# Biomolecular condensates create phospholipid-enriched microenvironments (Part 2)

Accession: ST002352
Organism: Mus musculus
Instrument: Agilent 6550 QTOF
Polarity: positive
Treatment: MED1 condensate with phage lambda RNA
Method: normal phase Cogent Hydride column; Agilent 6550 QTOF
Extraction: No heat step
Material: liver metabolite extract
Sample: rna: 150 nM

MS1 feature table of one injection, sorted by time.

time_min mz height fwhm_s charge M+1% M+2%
0.14 420.3 3.0e3 12 - - -
0.14 358.3 2.8e3 12 - - -
0.14 200.2 1.5e3 14 - - -
0.14 454.5 1.4e3 15 - - -
0.14 403.3 6.8e2 17 - - -
0.19 199.2 6.5e3 7 - - -
0.19 246.2 1.7e3 5 - - -
0.19 125.1 1.7e3 5 - - -
0.19 393.4 1.0e3 8 - - -
0.19 509.4 9.2e2 20 - - -
0.19 261.2 9.1e2 10 - - -
0.19 472.4 8.2e2 7 - - -
0.21 172.1 1.1e3 11 - - -
0.21 119.1 9.9e2 9 - - -
0.21 538.6 8.2e2 6 - - -
0.22 287.2 1.5e3 16 - - -
0.22 379.4 1.3e3 5 - - -
0.22 451.4 1.0e3 9 - - -
0.22 204.2 1.0e3 7 - - -
0.22 360.3 9.2e2 8 - - -
0.22 150.1 9.2e2 22 - - -
0.22 179.1 8.2e2 11 - - -
0.22 253.3 7.7e2 12 - - -
0.22 361.2 5.6e2 10 - - -
0.24 222.1 2.6e3 5 - - -
0.24 365.3 1.6e3 19 - - -
0.24 332.3 1.1e3 13 - - -
0.24 170.1 9.6e2 15 - - -
0.24 155.1 9.2e2 10 - - -
0.24 181.1 8.6e2 6 - - -
0.24 263.2 7.3e2 10 - - -
0.24 556.5 6.7e2 11 - - -
0.26 371.3 4.1e3 5 - - -
0.26 125.1 2.2e3 5 - - -
0.26 240.2 1.0e3 21 - - -
0.27 398.4 3.4e3 13 - - -
0.27 524.5 9.4e2 12 - - -
0.27 212.2 9.0e2 7 - - -
0.27 359.3 8.3e2 7 - - -
0.27 335.3 6.9e2 9 - - -
0.27 348.3 6.4e2 9 - - -
0.29 307.3 1.0e3 8 - - -
0.29 568.5 8.7e2 14 - - -
0.29 417.3 7.0e2 19 - - -
0.31 139.1 2.4e3 14 - - -
0.31 251.2 1.8e3 6 - - -
0.31 349.3 9.0e2 21 - - -
0.31 405.3 5.9e2 12 - - -
0.32 143.1 3.0e3 13 - - -
0.32 202.1 2.1e3 9 - - -
0.32 337.3 1.7e3 10 - - -
0.32 354.3 1.3e3 19 - - -
0.32 172.1 1.2e3 9 - - -
0.32 483.5 1.1e3 13 - - -
0.32 231.2 8.8e2 12 - - -
0.32 528.4 8.4e2 9 - - -
0.34 158.2 4.3e3 13 - - -
0.34 271.2 2.1e3 18 - - -
0.34 323.3 1.6e3 17 - - -
0.34 540.5 1.2e3 12 - - -
0.34 338.3 6.6e2 17 - - -
0.36 456.4 1.5e3 18 - - -
0.36 200.2 1.4e3 10 - - -
0.36 107.1 1.2e3 26 - - -
0.36 137.1 1.1e3 13 - - -
0.36 169.2 1.1e3 14 - - -
0.36 495.4 9.6e2 22 - - -
0.36 273.2 9.1e2 8 - - -
0.36 133.1 7.4e2 5 - - -
0.36 484.5 7.3e2 5 - - -
0.36 278.2 7.3e2 10 - - -
0.36 310.2 7.2e2 15 - - -
0.36 445.3 7.1e2 10 - - -
0.36 210.1 5.6e2 6 - - -
0.37 155.1 3.2e3 16 - - -
0.37 353.3 2.2e3 8 - - -
0.37 121.1 1.3e3 5 - - -
0.37 333.3 1.0e3 7 - - -
0.37 305.2 8.6e2 6 - - -
0.37 433.3 8.0e2 8 - - -
0.37 582.5 7.3e2 9 - - -
0.37 528.4 6.0e2 8 - - -
0.39 331.3 1.1e3 6 - - -
0.39 302.3 1.0e3 16 - - -
0.39 304.2 1.0e3 19 - - -
0.39 235.2 9.9e2 8 - - -
0.39 238.2 9.4e2 13 - - -
0.39 487.4 7.0e2 9 - - -
0.39 404.3 6.0e2 9 - - -
0.41 283.3 4.8e3 15 - - -
0.41 300.3 4.4e3 14 - - -
0.41 412.4 3.6e3 12 - - -
0.41 223.2 2.9e3 11 - - -
0.41 246.2 2.4e3 5 - - -
0.41 125.1 2.4e3 9 - - -
0.41 257.2 2.0e3 7 - - -
0.41 337.3 1.8e3 6 - - -
0.41 251.2 1.7e3 11 - - -
0.41 341.3 1.6e3 5 - - -
0.41 498.5 9.6e2 6 - - -
0.41 443.4 9.2e2 7 - - -
0.41 438.4 9.0e2 10 - - -
0.41 444.4 8.8e2 11 - - -
0.41 523.5 8.4e2 15 - - -
0.41 259.2 7.6e2 12 - - -
0.41 472.4 7.6e2 9 - - -
0.42 185.2 7.4e3 13 - - -
0.42 454.5 1.9e3 7 - - -
0.42 524.5 1.7e3 11 - - -
0.42 509.5 1.3e3 19 - - -
0.42 526.5 1.2e3 20 - - -
0.42 552.6 1.2e3 7 - - -
0.42 307.3 1.2e3 9 - - -
0.42 292.2 1.1e3 8 - - -
0.42 502.4 9.6e2 15 - - -
0.42 493.5 9.2e2 20 - - -
0.42 389.3 8.3e2 17 - - -
0.42 176.1 8.0e2 8 - - -
0.42 345.3 7.9e2 19 - - -
0.42 303.2 7.9e2 9 - - -
0.42 102.1 7.2e2 11 - - -
0.42 352.3 6.2e2 11 - - -
0.44 371.3 4.4e3 10 - - -
0.46 285.2 2.1e3 17 - - -
0.46 284.3 1.7e3 9 - - -
0.47 421.4 1.2e3 16 - - -
0.47 479.5 1.1e3 6 - - -
0.47 85.1 8.3e2 13 - - -
0.47 377.3 7.2e2 10 - - -
0.49 93.1 1.1e3 12 - - -
0.49 172.1 9.7e2 5 - - -
0.49 188.2 8.5e2 5 - - -
0.49 500.4 7.5e2 21 - - -
0.49 470.5 6.3e2 7 - - -
0.49 407.4 6.3e2 11 - - -
0.51 412.4 1.7e3 7 - - -
0.51 458.4 1.6e3 10 - - -
0.51 208.1 1.1e3 9 - - -
0.51 524.5 1.0e3 6 - - -
0.51 197.2 9.1e2 20 - - -
0.51 694.1 8.5e2 6 - - -
0.52 158.2 5.0e3 10 - - -
0.52 143.1 4.0e3 8 - - -
0.52 222.1 2.5e3 17 - - -
0.52 276.2 1.2e3 13 - - -
0.52 277.2 1.1e3 11 - - -
0.52 495.5 9.8e2 19 - - -
0.52 594.6 9.3e2 8 - - -
0.52 155.1 9.1e2 7 - - -
0.52 523.5 8.7e2 10 - - -
0.52 263.2 8.5e2 12 - - -
0.52 382.4 8.5e2 6 - - -
0.52 163.1 7.6e2 14 - - -
0.56 426.4 1.7e3 7 - - -
0.59 353.3 3.7e4 6 - - -
0.59 118.1 3.4e4 18 - - -
0.59 675.1 3.0e4 4 1 41 -
0.59 419.3 2.1e4 42 - - -
0.59 983.1 1.6e4 15 - - -
0.60 633.1 3.4e4 5 1 58 -
0.60 360.3 2.9e4 4 - - -
0.60 127.1 2.9e4 7 - - -
0.60 260.2 2.8e4 4 - - -
0.60 342.3 2.8e4 4 - - -
0.60 377.1 2.5e4 8 - - -
0.60 414.4 2.5e4 8 - - -
0.60 316.2 2.5e4 4 - - -
0.60 302.0 2.4e4 9 - - -
0.60 465.1 2.4e4 14 - - -
0.60 384.0 2.3e4 16 - - -
0.60 147.1 2.2e4 10 - - -
0.60 274.2 1.9e4 41 - - -
0.60 412.4 1.8e4 6 - - -
0.60 647.1 1.8e4 19 - - -
0.60 406.0 1.8e4 12 - - -
0.60 700.0 1.7e4 6 - - -
0.60 171.1 1.7e4 43 - - -
0.60 249.1 1.7e4 21 - - -
0.60 217.1 1.6e4 20 - - -
0.60 413.3 1.6e4 4 - - -
0.60 191.1 1.5e4 14 - - -
0.60 444.3 1.5e4 41 - - -
0.60 167.1 1.4e4 16 - - -
0.60 224.1 1.3e4 40 - - -
0.60 309.2 1.2e4 40 - - -
0.60 288.0 1.2e4 9 - - -
0.60 205.1 1.2e4 9 - - -
0.60 349.0 1.1e4 6 - - -
0.60 368.3 1.0e4 12 - - -
0.62 325.2 3.3e4 3 - - -
0.62 239.1 2.6e4 40 - - -
0.62 155.1 1.6e4 41 - - -
0.62 304.2 1.6e4 9 - - -
0.62 139.1 1.3e4 6 - - -
0.62 143.1 1.1e4 18 - - -
0.62 259.1 1.0e4 9 - - -
0.64 132.1 3.4e4 40 - - -
0.64 177.1 1.9e4 20 - - -
0.64 174.1 1.8e4 40 - - -
0.64 265.1 1.8e4 23 - - -
0.64 281.2 1.7e4 8 - - -
0.64 413.4 1.5e4 10 - - -
0.64 242.1 1.4e4 40 - - -
0.64 580.1 1.2e4 14 - - -
0.64 297.2 1.2e4 39 - - -
0.64 399.3 1.2e4 6 - - -
0.65 300.3 3.4e4 10 - - -
0.65 332.2 3.2e4 10 - - -
0.65 272.2 2.9e4 40 - - -
0.65 86.1 2.6e4 41 - - -
0.65 339.2 2.3e4 8 - - -
0.65 109.1 2.2e4 8 - - -
0.65 173.1 2.0e4 40 - - -
0.65 426.4 1.7e4 9 - - -
0.65 137.1 1.7e4 8 - - -
0.65 155.1 1.7e4 7 - - -
0.65 309.2 1.4e4 41 - - -
0.65 272.2 1.4e4 41 - - -
0.65 283.2 1.3e4 40 - - -
0.65 440.4 1.1e4 23 - - -
0.65 214.2 1.1e4 8 - - -
0.65 492.1 1.1e4 9 - - -
0.65 373.3 1.0e4 19 - - -
0.65 467.4 9.8e3 10 - - -
0.65 580.1 9.2e3 13 - - -
0.65 101.1 9.1e3 24 - - -
0.67 339.3 3.6e4 41 - - -
0.67 328.3 3.3e4 10 - - -
0.67 353.3 3.3e4 9 - - -
0.67 200.1 2.2e4 41 - - -
0.67 412.4 1.5e4 37 - - -
0.67 427.4 1.5e4 9 - - -
0.67 328.2 1.4e4 12 - - -
0.67 153.1 1.4e4 16 - - -
0.67 400.2 1.3e4 40 - - -
0.67 102.1 1.2e4 25 - - -
0.67 551.1 9.2e3 14 - - -
0.67 221.1 9.2e3 9 - - -
0.67 230.1 9.0e3 13 - - -
0.69 199.2 3.6e4 42 - - -
0.69 167.1 3.0e4 22 - - -
0.69 202.1 2.4e4 18 - - -
0.69 156.1 2.3e4 39 - - -
0.69 215.2 1.7e4 42 - - -
0.69 279.2 1.6e4 19 - - -
0.69 207.1 1.4e4 16 - - -
0.69 323.2 1.4e4 26 - - -
0.69 90.1 1.3e4 18 - - -
0.69 481.5 9.9e3 22 - - -
0.69 583.2 9.0e3 10 - - -
0.70 125.1 2.8e4 22 - - -
0.70 225.2 2.8e4 18 - - -
0.70 418.1 2.6e4 17 - - -
0.70 281.2 2.0e4 24 - - -
0.70 413.4 1.7e4 9 - - -
0.70 697.3 1.4e4 14 - - -
0.70 244.2 1.2e4 40 - - -
0.70 277.2 8.8e3 8 - - -
0.70 393.3 8.2e3 10 - - -
0.72 279.2 1.9e4 41 - - -
0.72 269.2 1.7e4 12 - - -
0.72 567.0 1.4e4 12 - - -
0.72 334.2 1.2e4 20 - - -
0.72 385.1 1.1e4 17 - - -
0.72 288.3 8.1e3 5 - - -
0.74 300.3 3.6e4 10 - - -
0.74 259.2 3.2e4 13 - - -
0.74 414.4 2.0e4 11 - - -
0.74 255.2 2.0e4 19 - - -
0.74 187.1 1.8e4 40 - - -
0.74 245.2 1.6e4 39 - - -
0.74 151.1 1.5e4 40 - - -
0.74 344.3 1.1e4 13 - - -
0.74 331.3 9.5e3 6 - - -
0.75 332.2 3.2e4 7 1 36 -
0.75 286.2 1.6e4 19 - - -
0.75 348.2 1.1e4 17 - - -
0.75 114.1 1.1e4 30 - - -
0.75 157.1 9.7e3 35 - - -
0.77 286.2 3.5e4 19 - - -
0.77 353.3 3.3e4 16 - - -
0.77 243.1 1.7e4 20 - - -
0.77 228.2 1.7e4 41 - - -
0.77 168.1 1.3e4 37 - - -
0.77 203.1 1.1e4 35 - - -
0.79 328.3 3.6e4 10 - - -
0.79 371.1 2.6e4 17 - - -
0.79 137.1 2.0e4 5 - - -
0.79 159.1 1.5e4 40 - - -
0.79 441.4 1.1e4 18 - - -
0.79 316.1 1.0e4 20 - - -
0.80 901.2 3.7e4 19 1 37 -
0.80 181.1 3.6e4 22 - - -
0.80 360.3 3.4e4 12 - - -
0.80 189.1 2.5e4 15 - - -
0.80 216.1 2.5e4 27 - - -
0.80 930.2 2.0e4 19 - - -
0.80 467.4 1.3e4 28 - - -
0.80 231.2 1.3e4 42 - - -
0.80 234.1 1.2e4 39 - - -
0.80 135.1 9.7e3 15 - - -
0.82 145.1 3.0e4 41 - - -
0.82 388.3 3.0e4 17 - - -
0.82 238.1 1.2e4 24 - - -
0.82 306.2 8.5e3 9 - - -
0.84 416.3 2.3e4 20 - - -
0.84 329.2 2.2e4 42 - - -
0.84 428.4 2.1e4 20 - - -
0.84 335.2 1.6e4 10 - - -
0.84 427.4 1.4e4 10 - - -
0.84 138.1 1.1e4 47 - - -
0.85 343.2 1.9e4 30 - - -
0.85 166.1 1.4e4 42 - - -
0.85 295.2 1.4e4 41 - - -
0.85 323.2 1.2e4 38 - - -
0.85 358.3 1.1e4 40 - - -
0.85 331.2 1.1e4 15 - - -
0.85 368.3 9.6e3 7 - - -
0.87 247.1 2.9e4 32 - - -
0.89 413.4 1.7e4 7 - - -
0.89 454.4 1.2e4 30 - - -
0.89 359.3 9.8e3 21 - - -
0.89 261.1 8.7e3 9 - - -
0.89 451.4 8.1e3 9 - - -
0.90 386.3 3.4e4 5 - - -
0.90 402.3 3.3e4 42 - - -
0.90 674.3 2.7e4 10 1 37 -
0.90 632.2 1.7e4 7 - - -
0.90 689.2 1.6e4 7 - - -
0.90 216.1 1.5e4 24 - - -
0.90 456.4 1.3e4 41 - - -
0.90 440.4 1.3e4 21 - - -
0.90 350.3 1.3e4 39 - - -
0.90 703.2 1.2e4 4 - - -
0.90 365.3 1.2e4 24 - - -
0.90 221.2 1.1e4 13 - - -
0.90 319.2 1.1e4 13 - - -
0.92 137.1 2.5e4 11 - - -
0.92 281.2 2.3e4 31 - - -
0.92 430.4 2.2e4 42 - - -
0.92 380.3 2.1e4 12 - - -
0.92 354.2 1.9e4 42 - - -
0.92 675.2 1.8e4 9 - - -
0.92 460.3 1.7e4 21 - - -
0.92 408.4 1.7e4 40 - - -
0.92 336.3 1.5e4 9 - - -
0.92 362.3 1.5e4 30 - - -
0.92 348.2 1.4e4 5 - - -
0.92 115.1 1.2e4 40 - - -
0.92 373.3 1.1e4 11 - - -
0.92 364.3 1.1e4 8 - - -
0.94 381.3 3.4e4 42 1 23 -
0.94 424.4 3.0e4 9 - - -
0.94 197.1 2.9e4 41 - - -
0.94 482.4 2.5e4 32 1 34 -
0.94 425.4 2.2e4 41 - - -
0.94 395.3 2.2e4 27 - - -
0.94 265.2 2.0e4 6 - - -
0.94 427.4 1.8e4 13 - - -
0.94 409.4 1.8e4 42 - - -
0.94 433.2 1.7e4 39 - - -
0.94 349.2 1.7e4 8 - - -
0.94 453.4 1.6e4 41 - - -
0.94 111.1 1.6e4 41 - - -
0.94 453.4 1.6e4 42 - - -
0.94 390.3 1.3e4 38 - - -
0.94 695.4 1.2e4 7 - - -
0.94 223.1 1.1e4 42 - - -
0.94 135.1 1.1e4 5 - - -
0.94 330.2 1.1e4 38 - - -
0.94 321.3 9.8e3 10 - - -
0.94 401.3 9.5e3 10 - - -
0.95 211.1 3.5e4 41 - - -
0.95 386.3 3.3e4 6 - - -
0.95 397.3 2.5e4 42 - - -
0.95 452.4 2.3e4 18 - - -
0.95 256.2 2.2e4 27 - - -
0.95 284.2 1.8e4 43 - - -
0.95 139.1 1.8e4 41 - - -
0.95 442.4 1.8e4 37 - - -
0.95 298.2 1.8e4 28 - - -
0.95 309.2 1.7e4 42 - - -
0.95 279.2 1.7e4 19 - - -
0.95 151.1 1.7e4 29 - - -
0.95 311.2 1.6e4 41 - - -
0.95 323.3 1.6e4 32 - - -
0.95 469.4 1.6e4 21 - - -
0.95 326.3 1.5e4 42 - - -
0.95 331.2 1.5e4 24 - - -
0.95 207.1 1.4e4 40 - - -
0.95 376.3 1.4e4 40 - - -
0.95 398.3 1.2e4 42 - - -
0.95 468.4 1.2e4 41 - - -
0.95 495.5 1.2e4 37 - - -
0.95 455.4 1.1e4 35 - - -
0.95 510.5 1.1e4 8 - - -
0.95 157.1 1.0e4 24 - - -
0.95 418.2 1.0e4 25 - - -
0.95 403.3 1.0e4 23 - - -
0.95 147.1 9.8e3 40 - - -
